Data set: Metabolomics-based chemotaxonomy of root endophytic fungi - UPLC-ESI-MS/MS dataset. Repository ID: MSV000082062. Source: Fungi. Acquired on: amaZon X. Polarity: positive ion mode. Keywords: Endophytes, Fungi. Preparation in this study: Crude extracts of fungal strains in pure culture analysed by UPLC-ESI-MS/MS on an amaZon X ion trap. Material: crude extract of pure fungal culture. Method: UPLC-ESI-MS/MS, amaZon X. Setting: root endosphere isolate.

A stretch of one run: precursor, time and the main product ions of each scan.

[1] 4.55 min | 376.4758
peak_mz = 216.053,242.084,243.090,244.068,245.063,256.061,257.055,258.097,269.066,343.102,357.069,359.115,360.052,361.047
RelativeIntensity = 75,72,402,467,122,657,999,158,46,69,46,46,313,54

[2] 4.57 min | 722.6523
peak_mz = 414.279,415.314,576.269,577.330,578.293,657.641,677.061,692.136,702.968,704.444,704.780,705.065,712.123,720.363
RelativeIntensity = 914,305,999,799,284,170,159,135,154,145,172,194,190,471

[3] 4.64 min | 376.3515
peak_mz = 200.165,216.106,241.976,243.079,244.106,247.026,251.142,256.053,257.066,329.057,357.082,358.100,359.038,360.100
RelativeIntensity = 138,425,144,827,309,127,210,999,973,302,133,323,172,507

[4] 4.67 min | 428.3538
peak_mz = 313.166,338.172,357.164,382.993,392.267,396.210,399.127,400.160,409.096,410.199,411.132,412.201,413.060,426.303
RelativeIntensity = 251,338,269,346,391,282,481,319,369,999,581,643,245,278

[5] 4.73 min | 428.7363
peak_mz = 331.928,384.014,384.310,385.995,398.252,400.016,400.230,409.153,410.260,411.185,412.284,413.290,426.267,427.203
RelativeIntensity = 191,85,100,323,107,98,95,105,218,172,999,160,514,134

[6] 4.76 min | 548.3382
peak_mz = 305.032,309.107,322.984,352.137,464.960,473.077,490.045,491.022,501.002,503.182,529.068,530.105,531.149,532.162
RelativeIntensity = 256,163,224,216,171,309,527,261,179,514,523,539,999,420

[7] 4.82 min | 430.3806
peak_mz = 165.147,285.235,293.849,369.055,385.952,410.315,410.938,411.156,411.382,412.265,413.054,413.269,414.264,428.285
RelativeIntensity = 77,100,93,81,78,87,113,70,87,999,124,265,197,306

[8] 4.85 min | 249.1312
peak_mz = 189.032,190.022,217.033,231.101
RelativeIntensity = 999,61,155,173

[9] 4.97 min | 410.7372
peak_mz = 190.080,206.249,276.926,283.169,324.112,347.963,368.082,379.914,391.052,392.989,393.239,394.274,396.307,397.227
RelativeIntensity = 262,269,464,373,272,328,230,858,325,395,323,767,463,999

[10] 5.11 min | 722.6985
peak_mz = 397.178,414.232,415.420,559.365,576.314,577.238,676.146,692.339,703.037,704.386,705.368,706.370,707.313,720.347
RelativeIntensity = 36,60,36,46,68,41,61,33,77,999,398,577,134,534

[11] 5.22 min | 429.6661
peak_mz = 126.129,147.109,267.163,409.210,410.288,411.253,412.285,413.264,426.231,426.380,427.276
RelativeIntensity = 40,39,45,30,368,88,999,212,79,30,58

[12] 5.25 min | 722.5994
peak_mz = 414.344,415.311,576.333,577.360,578.297,704.448,705.379,706.436,720.469
RelativeIntensity = 180,101,234,178,43,267,138,32,999

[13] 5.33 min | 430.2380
peak_mz = 310.154,394.284,410.274,411.259,412.283,413.300,414.303,428.286
RelativeIntensity = 56,89,792,343,496,104,54,999

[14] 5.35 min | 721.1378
peak_mz = 396.291,412.303,413.274,414.304,415.287,558.328,561.333,574.323,575.289,576.300,577.317,704.446,705.443,714.241
RelativeIntensity = 67,189,227,403,97,65,65,267,287,999,380,298,158,63

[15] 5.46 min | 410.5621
peak_mz = 139.154,143.141,145.084,151.092,166.191,171.039,207.084,251.021,265.055,380.234,392.259,393.229,395.381,396.285
RelativeIntensity = 138,162,104,95,90,141,108,88,99,94,999,218,189,90

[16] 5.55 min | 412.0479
peak_mz = 133.150,145.137,166.045,183.027,248.152,250.172,369.261,382.244,394.291,395.249,396.243,397.268,398.292,410.231
RelativeIntensity = 50,51,58,58,65,126,69,181,999,98,196,585,127,248

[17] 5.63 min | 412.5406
peak_mz = 183.112,229.057,243.054,250.160,253.084,269.022,382.220,393.336,394.225,395.215,396.242,397.272,398.272,410.241
RelativeIntensity = 57,80,74,113,57,57,96,67,999,222,232,696,180,61

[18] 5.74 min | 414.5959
peak_mz = 133.175,147.052,149.136,173.075,197.205,213.055,251.160,255.147,324.272,368.866,379.147,382.332,395.303,398.289
RelativeIntensity = 353,559,547,335,588,405,964,325,332,307,259,999,330,868

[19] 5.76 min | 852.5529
peak_mz = 398.360,689.354,690.374,706.384,707.368,708.409,832.449,833.464,850.438
RelativeIntensity = 111,38,34,360,311,147,61,67,999

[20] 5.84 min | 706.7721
peak_mz = 380.375,381.293,398.313,399.323,560.374,561.280,562.213,562.447
RelativeIntensity = 98,71,651,216,999,536,98,68

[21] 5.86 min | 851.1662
peak_mz = 588.309,589.321,618.353,619.312,688.393,689.419,690.426,704.374,706.377,707.378,708.383,832.406,833.392,834.409
RelativeIntensity = 80,57,113,74,400,172,78,71,999,423,160,484,261,68

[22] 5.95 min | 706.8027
peak_mz = 380.317,398.351,399.353,400.384,560.342,561.325,562.211,562.416,704.461
RelativeIntensity = 128,677,347,96,999,702,126,103,60

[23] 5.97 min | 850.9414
peak_mz = 561.322,588.314,589.339,618.332,619.319,688.392,689.375,690.372,706.394,707.385,708.385,832.434,833.416,834.412
RelativeIntensity = 55,88,70,222,150,429,233,73,999,445,132,386,258,71

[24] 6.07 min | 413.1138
peak_mz = 143.095,145.122,173.093,206.194,267.142,268.127,380.284,382.235,394.273,396.250,397.275,398.265,410.329,411.333
RelativeIntensity = 69,85,207,74,488,99,73,82,133,324,999,254,377,112

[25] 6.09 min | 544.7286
peak_mz = 380.244,398.273,487.357,491.118,502.468,503.236,504.809,508.152,513.928,525.068,526.157,527.024,528.115,529.092
RelativeIntensity = 271,999,214,198,210,290,206,198,219,260,211,395,597,288

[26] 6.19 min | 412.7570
peak_mz = 126.099,173.008,183.058,207.106,236.116,267.132,268.138,379.950,382.272,394.246,396.280,397.285,398.175,411.213
RelativeIntensity = 189,136,140,116,127,719,165,124,251,334,581,999,162,314

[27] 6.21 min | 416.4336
peak_mz = 115.067,131.136,145.112,150.161,173.180,213.104,380.315,397.211,398.276,399.300,400.328,414.297
RelativeIntensity = 32,32,33,48,37,42,39,94,482,229,33,999

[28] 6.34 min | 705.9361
peak_mz = 380.361,398.336,399.348,400.357,541.330,542.380,560.327,561.304,562.303,686.169,687.041,687.936,703.415,704.379
RelativeIntensity = 93,492,208,49,58,52,999,448,78,73,45,50,142,579

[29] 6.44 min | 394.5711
peak_mz = 159.027,161.079,169.037,171.098,173.114,185.026,193.155,200.038,254.011,254.971,267.157,364.280,378.205,379.243
RelativeIntensity = 256,214,450,404,545,168,300,157,160,155,696,157,170,999

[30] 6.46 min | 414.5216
peak_mz = 354.994,394.768,395.244,396.287,397.224,398.283,412.248
RelativeIntensity = 34,30,139,999,324,359,326

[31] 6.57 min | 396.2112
peak_mz = 115.147,145.077,155.058,159.022,169.140,173.122,199.178,251.184,352.207,366.207,380.273,381.252,382.266,394.293
RelativeIntensity = 94,77,75,82,77,131,72,200,76,76,230,999,218,231

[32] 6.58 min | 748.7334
peak_mz = 258.209,380.352,381.365,398.306,399.281,602.284,603.311,604.336,604.959,622.147,688.338,689.305,695.428,731.148
RelativeIntensity = 150,83,70,96,66,999,570,245,63,68,314,475,87,78

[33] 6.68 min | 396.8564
peak_mz = 133.111,145.112,150.159,157.114,159.142,175.059,183.157,253.140,327.301,380.356,381.327,382.248,383.154,386.151
RelativeIntensity = 213,386,229,300,379,210,218,465,999,338,269,455,158,171

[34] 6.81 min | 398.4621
peak_mz = 115.077,147.094,157.105,159.101,161.198,171.107,253.180,259.147,271.193,327.309,371.678,382.340,383.306,396.281
RelativeIntensity = 92,117,160,279,280,96,114,105,113,176,92,229,116,999

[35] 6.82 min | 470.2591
peak_mz = 366.293,393.346,394.273,395.288,396.335,397.310,398.332,422.323,423.408,424.330,425.333,451.290,453.243,468.281
RelativeIntensity = 53,80,172,187,999,395,53,100,45,618,123,65,48,424

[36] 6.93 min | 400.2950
peak_mz = 147.080,157.042,159.139,173.116,175.147,199.069,225.176,229.198,255.154,256.307,381.250,382.372,383.225,398.294
RelativeIntensity = 94,67,125,85,39,107,52,66,316,49,125,147,61,999

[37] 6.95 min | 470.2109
peak_mz = 283.234,338.172,396.303,397.329,398.314,408.298,423.334,424.267,425.293,435.298,451.293,452.066,453.262,468.289
RelativeIntensity = 136,239,988,349,146,136,200,353,226,226,349,219,999,392

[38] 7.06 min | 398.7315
peak_mz = 126.139,131.077,149.130,161.138,185.054,201.208,211.126,213.142,233.147,253.168,254.209,269.147,271.156,312.084
RelativeIntensity = 451,191,298,999,187,249,242,199,214,341,188,201,284,203

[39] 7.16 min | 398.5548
peak_mz = 119.096,153.128,157.124,159.096,161.152,171.106,197.075,285.107,310.112,378.258,379.304,381.055,382.329,396.322
RelativeIntensity = 55,51,56,45,155,68,46,89,57,45,45,46,59,999

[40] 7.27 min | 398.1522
peak_mz = 142.960,150.128,152.126,159.173,161.132,162.126,164.139,166.165,310.107,337.983,339.104,379.244,380.358,396.293
RelativeIntensity = 73,105,86,68,77,109,80,286,69,100,72,146,92,999

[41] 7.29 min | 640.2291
peak_mz = 513.242,532.329,596.305,621.185,622.251,623.242,624.280
RelativeIntensity = 37,31,78,40,999,433,133

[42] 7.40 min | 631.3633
peak_mz = 433.287,451.293,452.268,469.302,470.263
RelativeIntensity = 36,999,305,506,114

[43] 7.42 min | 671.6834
peak_mz = 479.228,480.220,491.198,492.225,509.249,510.201,586.301,650.268,651.855,652.256,653.295,653.965,654.294,655.229
RelativeIntensity = 100,50,85,52,437,154,55,50,55,57,999,62,531,173

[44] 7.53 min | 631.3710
peak_mz = 334.307,451.274,452.267,469.230,470.271,503.067,599.978,601.164,607.367,608.075,612.163,613.116,614.194,615.140
RelativeIntensity = 58,999,325,290,233,59,49,60,53,49,187,223,197,139

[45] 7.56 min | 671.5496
peak_mz = 508.204,509.255,510.300,624.158,626.095,637.250,641.268,642.117,651.975,652.239,653.268,654.220,655.107,655.348
RelativeIntensity = 331,222,232,198,220,371,199,234,324,402,855,999,450,293

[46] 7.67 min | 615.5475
peak_mz = 451.324,452.303,453.253,454.279,455.271,549.992,596.170,596.939,597.240,598.252,598.893,599.251,605.617,607.676
RelativeIntensity = 235,867,999,256,801,237,312,178,373,220,201,413,143,130

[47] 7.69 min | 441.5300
peak_mz = 267.141,311.198,325.212,335.190,387.177,396.196,404.196,405.251,406.269,407.257,422.209,423.246,424.239,425.203
RelativeIntensity = 57,90,99,64,69,98,70,171,112,79,442,999,308,333

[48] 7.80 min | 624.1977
peak_mz = 497.267,498.301,506.341,580.321,581.339,604.358,605.225,606.279,607.255,608.264
RelativeIntensity = 69,55,79,115,67,34,43,999,456,151

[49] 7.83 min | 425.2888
peak_mz = 282.179,283.193,285.153,311.188,337.229,355.122,379.210,389.202,395.256,397.218,405.211,406.256,407.236,408.248
RelativeIntensity = 104,205,164,99,114,131,163,175,131,146,374,287,999,310

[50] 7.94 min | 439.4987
peak_mz = 201.120,259.158,299.119,351.129,379.218,403.257,409.305,410.129,411.326,420.115,421.268,422.291,423.241
RelativeIntensity = 53,39,38,35,50,111,64,42,40,45,999,266,102

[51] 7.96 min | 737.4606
peak_mz = 381.264,411.243,429.279,430.272,591.245,592.279,675.112,691.228,692.355,717.034,717.364,719.310,720.273,735.425
RelativeIntensity = 104,383,999,280,500,156,73,122,73,68,80,190,111,69

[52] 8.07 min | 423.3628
peak_mz = 235.209,285.082,293.128,295.161,339.116,351.053,362.212,369.129,381.253,398.930,404.700,405.194,406.128,407.257
RelativeIntensity = 152,311,198,347,159,605,309,487,228,185,151,325,204,999

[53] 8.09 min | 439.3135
peak_mz = 207.069,264.149,325.193,351.113,393.123,395.238,403.279,404.307,409.195,410.212,420.279,421.252,422.240,423.194
RelativeIntensity = 134,107,110,107,135,166,236,206,112,154,275,999,389,106

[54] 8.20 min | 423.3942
peak_mz = 165.157,223.145,241.088,259.135,281.126,297.243,323.198,377.229,387.211,395.287,404.267,405.225,406.004,406.267
RelativeIntensity = 176,80,94,164,89,86,92,118,80,174,131,999,80,272

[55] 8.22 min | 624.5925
peak_mz = 606.286,607.272,608.283
RelativeIntensity = 999,444,620

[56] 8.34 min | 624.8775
peak_mz = 459.442,505.301,516.283,517.177,566.176,579.529,580.390,598.256,599.540,605.297,606.294,607.298,608.291,609.180
RelativeIntensity = 58,81,90,107,57,58,76,98,58,185,999,560,704,60

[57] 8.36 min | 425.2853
peak_mz = 267.172,283.104,285.113,310.203,311.240,325.217,380.270,389.204,396.230,397.261,398.351,406.221,407.241,408.288
RelativeIntensity = 128,131,85,99,100,88,119,105,84,152,116,163,999,306

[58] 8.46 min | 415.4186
peak_mz = 115.121,119.123,127.036,133.123,246.989,258.953,277.052,279.008,295.053,296.075,397.153,398.072
RelativeIntensity = 35,999,77,146,117,40,82,87,357,36,193,40

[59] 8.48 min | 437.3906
peak_mz = 185.072,229.088,243.056,284.121,293.116,303.087,304.103,316.084,407.047,408.116,409.209,418.236,420.371,421.262
RelativeIntensity = 55,54,80,47,189,999,108,56,48,55,45,130,37,78

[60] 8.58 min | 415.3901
peak_mz = 115.083,119.108,120.120,127.078,133.076,247.045,259.032,277.053,279.132,295.043,296.034,396.286,397.197,398.077
RelativeIntensity = 41,999,95,77,174,125,47,95,87,362,52,40,187,43

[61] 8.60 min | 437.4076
peak_mz = 251.096,267.122,303.061,337.194,346.249,351.077,373.110,391.212,402.157,407.065,418.322,419.177,420.204,421.221
RelativeIntensity = 91,114,999,109,101,109,98,172,87,95,220,484,270,291

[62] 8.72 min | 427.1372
peak_mz = 188.068,189.144,281.121,283.149,311.235,379.260,389.228,390.247,391.222,397.262,407.278,408.283,409.259,410.291
RelativeIntensity = 84,85,105,204,91,82,171,107,180,92,999,528,868,233

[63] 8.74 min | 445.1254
peak_mz = 407.293,425.278,426.275,427.290,428.271
RelativeIntensity = 78,999,311,233,85

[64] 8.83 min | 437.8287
peak_mz = 161.102,229.124,279.189,303.046,304.094,377.133,393.228,395.146,403.228,410.224,418.097,419.250,420.190,421.173
RelativeIntensity = 999,42,117,637,104,39,138,45,42,49,76,180,117,133

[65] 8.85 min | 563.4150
peak_mz = 465.165,491.114,518.100,519.159,520.183,521.259,527.237,527.993,544.163,545.044,545.663,546.275,547.225,552.791
RelativeIntensity = 128,249,119,999,356,216,189,112,243,341,149,130,292,118

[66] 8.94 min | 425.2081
peak_mz = 173.126,229.245,230.958,245.188,265.235,281.098,310.094,377.216,397.295,405.250,406.237,407.238,408.189,409.183
RelativeIntensity = 109,116,102,102,110,211,182,103,103,477,483,999,381,166

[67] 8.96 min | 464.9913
peak_mz = 169.092,183.084,198.085,199.156,249.107,301.179,319.157,409.263,427.358,428.212,445.248,446.249,447.200,448.264
RelativeIntensity = 161,147,438,106,85,127,118,186,203,165,999,519,125,155

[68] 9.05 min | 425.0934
peak_mz = 211.211,231.114,283.107,299.106,309.108,321.166,353.117,361.195,389.239,395.271,405.273,406.246,407.265,408.293
RelativeIntensity = 93,81,118,92,101,80,72,92,144,77,460,158,999,199

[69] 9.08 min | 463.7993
peak_mz = 249.182,398.159,399.255,401.008,409.179,419.966,427.249,428.316,442.433,444.204,445.275,446.238,447.204,453.881
RelativeIntensity = 100,124,96,97,121,96,416,212,96,247,999,341,384,117

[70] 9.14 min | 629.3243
peak_mz = 274.037,275.089,292.081,338.243,425.245,496.364,524.285,525.282,598.057,609.240,610.232,611.249,612.229,613.214
RelativeIntensity = 226,311,334,166,131,106,170,165,111,155,150,950,999,315

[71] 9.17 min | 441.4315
peak_mz = 310.078,337.064,367.177,381.017,395.267,397.193,399.072,405.237,414.056,422.055,422.288,423.249,424.242,425.275
RelativeIntensity = 100,110,85,80,130,111,93,357,87,136,109,999,572,303

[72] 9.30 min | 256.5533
peak_mz = 105.053,109.145,133.030,168.053,192.945,199.227,201.135,209.116,213.187,219.033,220.200,233.852,237.154,238.022
RelativeIntensity = 257,222,177,186,219,398,175,267,426,245,295,273,999,286

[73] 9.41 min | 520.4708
peak_mz = 184.057,185.060,502.257,503.275,504.334
RelativeIntensity = 999,55,994,283,33

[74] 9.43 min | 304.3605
peak_mz = 135.075,175.067,212.267,245.134,263.072,271.020,272.022,276.123,276.848,280.770,281.810,285.196,286.121,289.772
RelativeIntensity = 290,350,999,256,296,542,256,451,580,275,381,811,728,481

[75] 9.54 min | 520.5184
peak_mz = 184.054,365.034,495.661,501.177,502.265,503.188,503.347,504.215
RelativeIntensity = 593,34,32,44,999,308,36,56

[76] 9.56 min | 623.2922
peak_mz = 369.129,407.251,423.130,424.179,425.241,441.068,477.226,495.185,520.109,551.170,569.170,604.319,605.221,607.191
RelativeIntensity = 414,367,892,277,594,241,445,530,207,639,999,599,316,262

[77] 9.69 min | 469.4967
peak_mz = 283.139,405.277,406.190,409.125,415.328,423.314,424.319,433.282,434.313,450.030,451.298,452.324,453.259
RelativeIntensity = 127,64,33,87,44,130,88,179,54,33,999,234,109

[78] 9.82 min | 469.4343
peak_mz = 172.122,207.974,280.222,409.184,423.120,423.388,425.180,433.051,435.249,446.067,450.248,451.249,452.236,453.255
RelativeIntensity = 84,101,156,184,145,151,99,123,103,99,167,999,413,299

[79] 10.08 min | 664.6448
peak_mz = 321.177,495.205,535.167,543.292,551.302,552.255,607.286,608.284,645.317,646.160,647.338,647.944,648.292,649.261
RelativeIntensity = 116,119,115,103,387,293,999,417,111,137,924,78,442,103

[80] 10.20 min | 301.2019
peak_mz = 171.043,198.959,225.194,227.146,230.209,241.178,243.115,245.032,246.034,272.334,279.928,281.089,283.118,284.078
RelativeIntensity = 317,31,46,42,31,70,32,999,171,49,81,110,67,77

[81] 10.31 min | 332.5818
peak_mz = 189.197,240.250,241.212,253.155,271.175,272.214,313.232,314.153
RelativeIntensity = 45,999,240,61,204,46,189,41

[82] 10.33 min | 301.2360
peak_mz = 170.935,173.928,199.053,218.897,243.098,245.037,271.835,272.954,281.098,282.178,283.110,284.199,294.709,299.327
RelativeIntensity = 78,36,69,36,34,157,40,40,243,115,75,44,43,999

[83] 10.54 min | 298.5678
peak_mz = 123.115,175.053,180.074,198.937,199.981,211.139,255.095,256.209,267.993,270.315,279.244,279.762,280.097,281.202
RelativeIntensity = 102,116,577,168,96,101,220,96,190,244,965,383,999,373

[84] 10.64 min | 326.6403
peak_mz = 184.179,186.212,187.196,296.283,297.309
RelativeIntensity = 31,999,170,148,55

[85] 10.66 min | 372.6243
peak_mz = 120.140,244.912,283.141,310.350,325.378,326.357,328.360,329.288,343.075,353.163,354.061,354.239,355.033,355.231
RelativeIntensity = 999,53,105,59,78,108,894,189,42,129,82,112,42,47

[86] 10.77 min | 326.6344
peak_mz = 184.206,186.223,187.222,296.303,297.300
RelativeIntensity = 31,999,114,394,105

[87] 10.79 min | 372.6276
peak_mz = 177.057,267.147,268.290,283.187,326.299,327.231,328.300,347.659,348.724,353.257,354.262,355.231,356.130,358.005
RelativeIntensity = 46,47,77,103,49,47,54,52,45,999,333,124,49,55

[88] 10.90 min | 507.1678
peak_mz = 149.990,299.149,349.127,375.193,381.165,421.108,447.082,463.232,487.272,488.285,488.961,489.298,490.264,491.218
RelativeIntensity = 282,499,999,284,407,323,341,330,354,389,415,393,574,374

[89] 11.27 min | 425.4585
peak_mz = 281.165,309.067,310.209,327.146,337.220,365.167,366.190,379.186,380.277,381.204,389.248,406.250,407.254,408.212
RelativeIntensity = 94,70,45,50,43,999,227,76,35,55,51,63,497,136

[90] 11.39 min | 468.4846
peak_mz = 311.320,312.331,328.294,368.348,369.342,370.379
RelativeIntensity = 234,69,91,999,252,36

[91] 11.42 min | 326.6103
peak_mz = 173.035,184.194,186.187,187.026,192.053,215.128,296.308,298.053,299.189,307.263,309.244,310.128,318.335
RelativeIntensity = 31,76,999,52,31,32,193,35,58,79,41,66,39
